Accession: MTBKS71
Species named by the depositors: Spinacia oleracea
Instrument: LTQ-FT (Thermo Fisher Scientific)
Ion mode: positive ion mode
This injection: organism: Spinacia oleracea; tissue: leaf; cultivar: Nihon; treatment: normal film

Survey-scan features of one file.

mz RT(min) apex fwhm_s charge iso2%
1071.464 27.61 1.0e4 14 - -
1129.371 27.64 2.7e4 15 1 -
691.073 27.64 2.3e4 10 - -
614.289 27.64 2.2e4 12 - -
521.065 27.64 1.8e4 10 - -
1382.073 27.64 1.8e4 58 - -
552.843 27.64 1.7e4 22 - -
1105.675 27.64 1.4e4 71 - -
394.891 27.64 1.3e4 22 - -
261.048 27.64 1.2e4 7 - -
425.266 27.64 1.2e4 12 - -
345.061 27.64 1.0e4 12 - -
460.704 27.64 1.0e4 22 - -
552.866 27.66 2.0e4 14 - -
520.588 27.66 1.9e4 10 - -
425.281 27.66 1.5e4 10 - -
460.720 27.66 1.5e4 12 - -
502.604 27.66 1.4e4 12 - -
394.904 27.66 1.4e4 10 - -
921.421 27.66 1.2e4 13 - -
173.697 27.66 9.1e3 8 - -
614.279 27.69 2.4e4 40 - -
460.713 27.69 1.6e4 20 - -
368.570 27.69 1.2e4 7 - -
378.030 27.69 7.8e3 17 - -
236.184 27.72 2.7e4 20 - -
614.298 27.72 1.9e4 12 - -
691.090 27.72 1.7e4 10 - -
1070.459 27.72 1.3e4 15 - -
308.001 27.78 1.2e4 10 - -
368.573 27.78 1.1e4 26 - -
345.538 27.78 8.0e3 18 - -
691.065 27.80 2.5e4 22 - -
614.282 27.80 2.4e4 8 - -
789.783 27.80 2.0e4 39 - -
394.900 27.80 1.6e4 43 - -
425.276 27.80 1.4e4 60 - -
691.082 27.86 2.1e4 12 - -
614.297 27.86 2.0e4 10 - -
789.806 27.86 1.7e4 10 - -
